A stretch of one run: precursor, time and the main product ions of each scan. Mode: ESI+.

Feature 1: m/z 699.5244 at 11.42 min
699.523: 1.000
613.479: 0.027
611.468: 0.058
601.522: 0.035
471.314: 0.033
417.269: 0.033
383.319: 0.047
381.300: 0.050
319.232: 0.043
293.210: 0.033
291.193: 0.050
261.217: 0.027

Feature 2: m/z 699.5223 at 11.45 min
699.524: 1.000
613.488: 0.023
611.468: 0.044
601.530: 0.026
583.433: 0.025
419.280: 0.021
417.265: 0.038
410.338: 0.023
409.335: 0.054
407.322: 0.026
318.215: 0.021
317.209: 0.027
293.210: 0.032
291.195: 0.104

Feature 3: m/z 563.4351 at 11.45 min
563.433: 1.000
561.455: 0.625
561.319: 0.066
425.368: 0.050
419.316: 0.044
397.337: 0.055
313.247: 0.058
310.312: 0.043
299.223: 0.071
282.277: 0.052
280.267: 0.073
264.269: 0.293
263.260: 0.042
262.256: 0.303

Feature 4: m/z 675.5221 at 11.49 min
675.521: 1.000
673.509: 0.984
585.455: 0.049
383.319: 0.099
321.239: 0.043
319.231: 0.040
293.212: 0.075
291.196: 0.081
263.164: 0.051
184.074: 0.080

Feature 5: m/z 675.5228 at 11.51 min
675.522: 1.000
673.508: 0.536
585.454: 0.042
559.434: 0.051
531.402: 0.027
383.315: 0.092
355.290: 0.034
322.245: 0.043
321.242: 0.069
319.227: 0.033
293.209: 0.052
291.195: 0.062
263.163: 0.031
184.073: 0.085

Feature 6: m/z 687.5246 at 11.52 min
687.525: 1.000
685.513: 0.054
685.438: 0.056
621.482: 0.053
599.473: 0.087
579.502: 0.052
447.314: 0.050
446.307: 0.046
445.299: 0.064
369.303: 0.099
355.283: 0.048
319.226: 0.116
287.207: 0.123
259.173: 0.042

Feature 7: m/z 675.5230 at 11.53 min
675.524: 1.000
673.508: 0.439
585.456: 0.035
559.440: 0.058
475.347: 0.062
417.259: 0.030
384.325: 0.029
383.317: 0.050
355.287: 0.068
321.244: 0.103
319.228: 0.033
293.212: 0.069
291.194: 0.059
184.075: 0.079

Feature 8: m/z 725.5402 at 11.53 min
725.538: 1.000
638.485: 0.036
637.478: 0.044
445.294: 0.033
444.281: 0.030
443.283: 0.100
421.296: 0.030
411.341: 0.021
409.338: 0.106
407.325: 0.020
318.215: 0.061
317.210: 0.200
184.073: 0.031
109.103: 0.034

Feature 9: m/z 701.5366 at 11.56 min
701.540: 1.000
699.524: 0.775
613.485: 0.038
611.476: 0.035
601.519: 0.041
445.292: 0.050
443.278: 0.036
419.274: 0.043
409.333: 0.050
317.211: 0.059
291.194: 0.071
263.161: 0.036

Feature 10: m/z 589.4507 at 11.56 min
589.448: 1.000
587.464: 0.088
480.421: 0.044
479.414: 0.124
286.212: 0.041
285.206: 0.066

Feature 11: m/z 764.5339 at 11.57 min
762.513: 0.058
761.598: 0.044
761.536: 0.043
719.463: 0.067
625.521: 0.103
624.511: 0.515
623.508: 1.000
622.502: 0.048
621.489: 0.049
599.500: 0.091
354.279: 0.053
313.276: 0.068
164.008: 0.061
131.087: 0.053

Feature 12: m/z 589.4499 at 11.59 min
589.449: 1.000
587.568: 0.056
587.500: 0.047
501.408: 0.058
479.415: 0.109
409.323: 0.044
307.191: 0.052
285.208: 0.096

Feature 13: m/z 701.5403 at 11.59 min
701.538: 1.000
699.520: 0.753
699.428: 0.033
613.485: 0.039
611.473: 0.036
601.522: 0.033
443.275: 0.034
419.280: 0.031
409.341: 0.047
317.213: 0.065
293.213: 0.059
291.202: 0.046
289.180: 0.041

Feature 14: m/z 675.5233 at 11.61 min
675.524: 1.000
673.509: 0.045
588.474: 0.025
587.472: 0.076
565.488: 0.015
559.440: 0.018
447.313: 0.061
419.280: 0.033
383.320: 0.038
355.289: 0.056
322.247: 0.023
321.243: 0.112
294.215: 0.017
293.211: 0.069

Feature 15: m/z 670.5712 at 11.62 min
668.800: 0.118
668.463: 0.296
668.131: 0.719
667.795: 0.878
667.461: 1.000
587.470: 0.149
565.487: 0.219
425.330: 0.099
397.297: 0.112
383.322: 0.243
356.289: 0.082
355.286: 0.313
321.243: 0.115
293.212: 0.100

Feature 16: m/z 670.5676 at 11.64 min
668.795: 0.127
668.464: 0.343
668.130: 0.737
667.793: 1.000
667.459: 0.962
587.469: 0.178
565.486: 0.169
419.280: 0.199
397.297: 0.252
383.320: 0.409
381.305: 0.121
355.287: 0.204
293.212: 0.201
271.228: 0.115

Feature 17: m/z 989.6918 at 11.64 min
989.692: 1.000
987.724: 0.042
853.595: 0.024
795.548: 0.043
737.508: 0.042
679.468: 0.044
563.382: 0.025
505.344: 0.041
447.291: 0.027
215.148: 0.031
186.125: 0.022
175.133: 0.039
157.105: 0.031
117.090: 0.024

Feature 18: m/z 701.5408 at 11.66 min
701.539: 1.000
699.523: 0.063
614.489: 0.024
613.484: 0.060
473.330: 0.014
420.284: 0.023
419.281: 0.084
409.337: 0.028
397.300: 0.015
381.304: 0.017
321.243: 0.015
319.229: 0.023
294.215: 0.026
293.211: 0.108

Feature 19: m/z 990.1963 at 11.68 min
990.196: 1.000
988.672: 0.127
911.636: 0.021
853.590: 0.028
795.550: 0.023
737.512: 0.038
679.467: 0.030
621.431: 0.027
563.383: 0.024
505.340: 0.034
447.299: 0.019
389.255: 0.020
186.125: 0.028
117.092: 0.026

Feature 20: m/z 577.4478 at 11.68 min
577.450: 1.000
433.337: 0.073
412.356: 0.039
411.350: 0.137
405.299: 0.078
384.322: 0.052
383.317: 0.177
378.277: 0.023
377.271: 0.066
356.288: 0.031
355.286: 0.152
183.176: 0.040
155.142: 0.066
127.114: 0.078

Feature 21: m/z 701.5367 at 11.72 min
701.540: 1.000
699.525: 0.059
615.492: 0.034
613.486: 0.071
445.296: 0.035
431.318: 0.035
420.282: 0.033
419.278: 0.071
409.336: 0.094
383.318: 0.033
381.303: 0.077
319.229: 0.054
295.222: 0.036
293.212: 0.131

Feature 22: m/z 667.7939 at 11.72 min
667.794: 1.000
621.415: 0.028
563.381: 0.027
525.855: 0.021
505.341: 0.037
496.829: 0.020
496.331: 0.022
447.300: 0.030
438.291: 0.032
389.256: 0.023
383.313: 0.027
380.249: 0.029
355.288: 0.036
351.228: 0.029

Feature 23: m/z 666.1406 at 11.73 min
621.439: 0.472
563.387: 0.619
505.347: 0.434
467.318: 1.000
447.298: 0.815
438.294: 0.845
409.268: 0.755
389.254: 0.770
380.254: 0.490
371.244: 0.464
355.288: 0.411
322.215: 0.362
215.148: 0.344
175.134: 0.427

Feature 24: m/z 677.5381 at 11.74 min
677.539: 1.000
675.522: 0.976
589.487: 0.062
587.471: 0.071
575.507: 0.047
449.323: 0.052
447.310: 0.050
419.281: 0.047
409.333: 0.107
383.318: 0.130
381.304: 0.124
355.288: 0.058
321.244: 0.132
293.210: 0.076

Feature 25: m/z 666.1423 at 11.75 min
663.464: 0.334
607.397: 0.436
563.382: 0.373
552.336: 0.425
551.333: 0.704
525.353: 0.362
505.340: 0.438
496.334: 0.343
495.270: 1.000
447.295: 0.504
438.291: 0.474
409.273: 0.619
389.253: 0.581
117.095: 0.384

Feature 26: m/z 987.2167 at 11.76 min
853.594: 0.797
795.552: 0.893
737.507: 1.000
679.457: 0.900
622.432: 0.626
621.430: 0.943
563.379: 0.882
505.339: 0.705
447.284: 0.779
389.258: 0.801
175.134: 0.566
157.106: 0.769
117.093: 0.644
99.081: 0.580

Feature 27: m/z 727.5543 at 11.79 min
727.554: 0.290
687.452: 0.099
686.447: 0.387
685.441: 1.000

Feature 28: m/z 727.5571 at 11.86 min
727.557: 1.000
687.441: 0.031
686.450: 0.080
685.438: 0.172
641.525: 0.040
640.500: 0.041
639.509: 0.051
601.535: 0.034
445.297: 0.086
409.331: 0.076
407.317: 0.069
321.243: 0.075
319.229: 0.119
184.070: 0.029

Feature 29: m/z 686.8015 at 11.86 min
686.804: 1.000
679.470: 0.052
621.424: 0.046
601.491: 0.042
580.507: 0.040
554.886: 0.036
505.335: 0.041
447.295: 0.053

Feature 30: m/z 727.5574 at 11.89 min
727.554: 1.000
686.451: 0.045
685.446: 0.083
640.503: 0.038
639.503: 0.058
445.290: 0.052
431.324: 0.026
425.328: 0.022
410.341: 0.023
409.333: 0.079
407.316: 0.072
321.239: 0.057
319.224: 0.113
291.196: 0.023

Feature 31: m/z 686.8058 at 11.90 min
686.805: 1.000
679.460: 0.040
601.488: 0.040
563.380: 0.028
496.334: 0.029
468.306: 0.026
467.311: 0.027
447.294: 0.067
438.292: 0.028
389.254: 0.030
380.252: 0.027
371.244: 0.027
369.295: 0.032
335.256: 0.038

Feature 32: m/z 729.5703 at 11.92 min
729.567: 1.000
727.554: 0.923
685.444: 0.055
641.515: 0.054
639.505: 0.056
447.308: 0.038
446.298: 0.049
445.296: 0.058
409.341: 0.052
319.225: 0.106

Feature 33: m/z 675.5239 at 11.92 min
675.523: 1.000
505.336: 0.054
447.293: 0.048
438.290: 0.061
419.268: 0.051
409.264: 0.058
383.318: 0.110
321.250: 0.060
295.233: 0.055
209.112: 0.051
184.074: 0.078
117.092: 0.052

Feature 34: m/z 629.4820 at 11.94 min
629.482: 1.000
541.431: 0.040
520.448: 0.044
519.444: 0.115
409.339: 0.044
349.236: 0.069
327.257: 0.091
325.243: 0.042

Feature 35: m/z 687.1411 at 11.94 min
687.139: 1.000
685.438: 0.053
679.476: 0.028
622.432: 0.016
563.386: 0.020
505.341: 0.016
496.831: 0.018
467.312: 0.034
447.299: 0.025
438.786: 0.022
438.289: 0.038
409.272: 0.035
389.253: 0.029
293.206: 0.017

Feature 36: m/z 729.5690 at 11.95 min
729.568: 0.880
727.556: 1.000
685.446: 0.041
641.512: 0.055
639.504: 0.066
445.293: 0.050
409.337: 0.059
321.246: 0.062
319.229: 0.120
317.212: 0.078

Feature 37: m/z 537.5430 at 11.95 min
300.311: 0.046
299.309: 0.269
283.285: 0.193
282.281: 1.000
281.298: 0.130

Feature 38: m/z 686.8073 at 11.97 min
686.806: 1.000
679.470: 0.031
622.431: 0.021
601.481: 0.022
563.380: 0.032
505.338: 0.028
496.837: 0.020
496.336: 0.037
447.304: 0.036
438.292: 0.055
409.344: 0.022
409.271: 0.023
389.251: 0.025
369.307: 0.022

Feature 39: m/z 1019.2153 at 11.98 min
1019.215: 1.000
1017.690: 0.043
911.647: 0.032
853.594: 0.020
795.543: 0.032
737.509: 0.049
680.471: 0.020
679.464: 0.026
621.428: 0.033
563.390: 0.024
505.334: 0.019
233.178: 0.019
157.122: 0.019
99.082: 0.026

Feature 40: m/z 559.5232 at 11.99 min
559.522: 1.000
559.442: 0.043

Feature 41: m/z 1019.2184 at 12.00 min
1019.216: 1.000
1017.688: 0.044
1016.716: 0.021
969.670: 0.018
911.632: 0.023
853.595: 0.017
795.548: 0.022
738.512: 0.018
679.466: 0.025
621.428: 0.025
563.389: 0.019
447.296: 0.025
244.166: 0.017
186.126: 0.017

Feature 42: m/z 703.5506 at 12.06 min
703.554: 1.000
701.542: 0.725
613.487: 0.033
547.474: 0.066
531.407: 0.033
503.381: 0.050
475.343: 0.035
445.296: 0.045
411.350: 0.037
383.321: 0.068
321.241: 0.071
319.225: 0.060
293.210: 0.031
263.165: 0.032

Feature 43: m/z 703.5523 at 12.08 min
703.552: 1.000
701.539: 0.500
587.470: 0.039
476.347: 0.029
475.341: 0.060
412.354: 0.020
411.353: 0.033
383.319: 0.069
322.246: 0.027
321.241: 0.097
293.212: 0.054

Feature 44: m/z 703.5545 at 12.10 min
703.555: 1.000
701.536: 0.248
700.528: 0.024
587.465: 0.046
531.405: 0.019
475.341: 0.083
447.313: 0.033
445.300: 0.020
405.289: 0.018
384.319: 0.018
383.318: 0.036
321.244: 0.153
293.211: 0.106

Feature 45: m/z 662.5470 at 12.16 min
662.547: 1.000
495.446: 0.092
495.275: 0.094
467.418: 0.115
462.369: 0.080
461.363: 0.285
441.389: 0.075
440.389: 0.191
439.385: 0.508
411.358: 0.147
183.174: 0.167

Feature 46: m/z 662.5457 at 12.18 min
662.543: 1.000
495.448: 0.075
462.372: 0.203
461.362: 0.319
440.386: 0.122
439.382: 0.529
433.325: 0.092
411.351: 0.116
383.316: 0.091
183.176: 0.187

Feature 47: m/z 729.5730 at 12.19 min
729.571: 1.000
727.548: 0.071
727.482: 0.045
661.536: 0.039
448.321: 0.041
447.324: 0.048
437.369: 0.042
321.243: 0.114
293.215: 0.057

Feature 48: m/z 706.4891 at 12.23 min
706.487: 1.000
704.555: 0.458
703.553: 0.951
617.515: 0.038
615.500: 0.064
495.450: 0.047
447.316: 0.052
439.376: 0.045
437.362: 0.065
411.352: 0.055
409.334: 0.174
383.321: 0.056
321.243: 0.083
293.210: 0.091

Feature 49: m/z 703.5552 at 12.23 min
703.555: 1.000
701.541: 0.060
616.498: 0.032
615.491: 0.045
447.312: 0.063
439.383: 0.035
438.284: 0.032
419.281: 0.047
411.346: 0.068
409.276: 0.037
389.248: 0.056
383.317: 0.084
321.241: 0.089
293.210: 0.095

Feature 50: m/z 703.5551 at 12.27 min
703.553: 1.000
701.537: 0.025
616.506: 0.034
615.496: 0.058
449.321: 0.023
447.306: 0.060
419.277: 0.033
411.353: 0.045
409.333: 0.031
384.317: 0.024
383.316: 0.062
322.246: 0.034
321.241: 0.121
293.209: 0.081

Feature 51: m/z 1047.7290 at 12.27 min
1047.733: 1.000
1045.749: 0.036
795.555: 0.046
738.509: 0.031
737.510: 0.046
679.461: 0.046
621.422: 0.027
447.296: 0.028
233.183: 0.028
186.127: 0.044
175.132: 0.029
157.122: 0.045
157.101: 0.028
117.091: 0.028

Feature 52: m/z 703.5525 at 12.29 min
703.553: 1.000
615.500: 0.119
496.339: 0.031
448.309: 0.035
447.305: 0.060
438.792: 0.038
419.275: 0.037
411.350: 0.040
409.271: 0.035
383.316: 0.124
323.254: 0.030
322.243: 0.041
321.244: 0.163
293.210: 0.100

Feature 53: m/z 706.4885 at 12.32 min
706.487: 1.000
704.553: 0.103
703.557: 0.193
615.495: 0.024
496.331: 0.037
467.309: 0.041
438.789: 0.027
438.289: 0.024
411.341: 0.024
409.773: 0.028
409.333: 0.061
409.274: 0.031
389.251: 0.025
321.241: 0.030

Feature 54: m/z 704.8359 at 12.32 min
679.469: 0.657
525.858: 0.643
525.351: 0.643
505.333: 0.714
496.336: 0.704
467.315: 0.743
447.299: 0.833
438.800: 0.600
438.294: 0.614
410.274: 0.719
409.774: 0.586
409.335: 0.890
380.246: 0.800
321.238: 1.000

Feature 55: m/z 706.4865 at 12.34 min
706.488: 1.000
704.559: 0.060
703.555: 0.124
505.341: 0.022
496.828: 0.021
496.333: 0.019
467.309: 0.016
447.297: 0.026
438.297: 0.029
409.328: 0.035
409.272: 0.035
389.254: 0.027
380.244: 0.029
186.123: 0.017

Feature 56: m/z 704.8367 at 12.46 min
612.410: 0.560
505.344: 0.596
438.289: 1.000
411.342: 0.624
409.274: 0.773
186.127: 0.560

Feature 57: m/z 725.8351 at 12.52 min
725.832: 1.000
621.430: 0.054
505.339: 0.054
409.342: 0.063
409.269: 0.053

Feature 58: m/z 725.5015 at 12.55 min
725.499: 1.000
525.354: 0.039
505.336: 0.030
496.329: 0.069
467.307: 0.055
438.802: 0.030
438.292: 0.041
409.271: 0.046
389.258: 0.041
371.244: 0.030
59.053: 0.029

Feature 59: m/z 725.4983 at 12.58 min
725.496: 1.000
657.508: 0.038
621.430: 0.022
563.381: 0.022
554.874: 0.035
496.339: 0.022
467.304: 0.026
447.296: 0.050
438.793: 0.034
438.293: 0.059
437.284: 0.022
409.266: 0.030
380.245: 0.032
117.089: 0.058

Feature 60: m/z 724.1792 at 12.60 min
720.585: 0.460
679.476: 0.407
657.509: 0.943
525.354: 0.606
505.338: 0.537
496.327: 0.523
467.809: 0.410
467.306: 0.303
447.294: 0.457
438.289: 1.000
409.267: 0.530
380.750: 0.290
380.248: 0.560
351.723: 0.380

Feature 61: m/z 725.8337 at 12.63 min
725.834: 1.000
679.452: 0.021
657.507: 0.019
621.419: 0.020
554.368: 0.019
525.349: 0.020
496.327: 0.025
467.310: 0.049
447.299: 0.031
438.797: 0.031
438.293: 0.035
409.267: 0.020
389.248: 0.027
380.245: 0.027

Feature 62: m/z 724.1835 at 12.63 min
679.477: 0.593
621.418: 0.729
563.389: 0.503
554.369: 0.427
525.353: 0.417
505.339: 0.371
496.334: 0.483
467.313: 0.805
447.296: 0.675
438.289: 1.000
409.779: 0.477
409.270: 0.490
389.252: 0.712
380.251: 0.792

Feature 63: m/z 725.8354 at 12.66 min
725.833: 1.000
679.461: 0.027
657.509: 0.022
525.351: 0.022
505.345: 0.018
496.831: 0.019
467.310: 0.022
447.298: 0.020
438.293: 0.029
409.769: 0.019
409.268: 0.035
380.247: 0.033
313.201: 0.017
233.175: 0.018

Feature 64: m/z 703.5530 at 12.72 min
703.551: 1.000
701.533: 0.268
600.505: 0.054
599.504: 0.073
572.474: 0.033
571.472: 0.119
549.491: 0.057
475.338: 0.070
467.415: 0.036
421.289: 0.090
407.314: 0.050
327.257: 0.052
265.178: 0.075
155.067: 0.059

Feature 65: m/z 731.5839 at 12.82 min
731.583: 1.000
729.563: 0.123
503.374: 0.045
475.342: 0.048
321.242: 0.138

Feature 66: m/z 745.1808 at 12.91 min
745.179: 1.000
743.571: 0.027
737.522: 0.030
563.376: 0.035
496.829: 0.053
496.324: 0.039
467.303: 0.029
409.772: 0.034
409.260: 0.025

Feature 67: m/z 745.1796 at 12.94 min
745.179: 1.000
743.593: 0.038
583.399: 0.020
505.335: 0.021
496.829: 0.028
496.330: 0.030
467.307: 0.020
447.297: 0.030
438.797: 0.023
438.289: 0.049
409.273: 0.028
380.247: 0.020
371.241: 0.021
215.148: 0.026

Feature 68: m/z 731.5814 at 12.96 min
731.582: 1.000
729.568: 0.104
615.494: 0.047
477.352: 0.031
475.340: 0.036
448.311: 0.019
447.307: 0.048
439.378: 0.030
411.349: 0.071
323.256: 0.022
322.242: 0.019
321.239: 0.138
293.209: 0.025
184.072: 0.023

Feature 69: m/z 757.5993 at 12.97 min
757.597: 1.000
755.582: 0.041
755.466: 0.044
641.505: 0.026
613.491: 0.020
507.404: 0.022
501.346: 0.022
477.360: 0.030
475.337: 0.029
437.362: 0.046
322.248: 0.019
321.244: 0.094
319.225: 0.067
184.075: 0.028

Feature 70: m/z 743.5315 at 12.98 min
737.506: 0.517
679.467: 0.533
603.538: 0.751
600.507: 0.437
599.504: 1.000
525.853: 0.468
496.334: 0.828
467.812: 0.441
467.310: 0.881
447.291: 0.693
438.791: 0.544
438.289: 0.636
409.262: 0.697
389.259: 0.697

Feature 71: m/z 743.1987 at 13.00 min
737.503: 0.460
599.507: 1.000
563.376: 0.467
525.351: 0.941
496.828: 0.643
496.328: 0.503
467.813: 0.675
467.306: 0.595
438.789: 0.617
438.284: 0.949
409.273: 0.872
389.255: 0.763
380.257: 0.493
351.224: 0.489

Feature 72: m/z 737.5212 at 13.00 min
735.607: 0.315
734.600: 1.000
733.598: 0.277
671.527: 0.094
599.504: 0.100
525.348: 0.096
496.329: 0.124
467.810: 0.072
467.306: 0.131
438.285: 0.167
409.265: 0.124
323.253: 0.087
244.166: 0.066
175.132: 0.073

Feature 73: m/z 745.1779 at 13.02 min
745.179: 1.000
737.514: 0.016
679.456: 0.023
603.534: 0.025
563.373: 0.021
554.372: 0.027
525.353: 0.028
496.333: 0.030
467.306: 0.042
447.289: 0.020
438.290: 0.037
409.266: 0.033
389.254: 0.016
380.247: 0.034

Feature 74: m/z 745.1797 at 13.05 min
745.177: 1.000
743.453: 0.020
737.501: 0.025
603.532: 0.032
563.377: 0.024
554.372: 0.032
525.350: 0.026
496.324: 0.028
467.311: 0.047
447.296: 0.021
438.288: 0.044
409.266: 0.031
389.255: 0.020
380.244: 0.024

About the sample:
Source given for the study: food metagenome
Acquired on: maXis
Extract: ethanol-water
Method: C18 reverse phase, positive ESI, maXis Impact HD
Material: food
Data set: GFOP - Food - Plate1-26;28
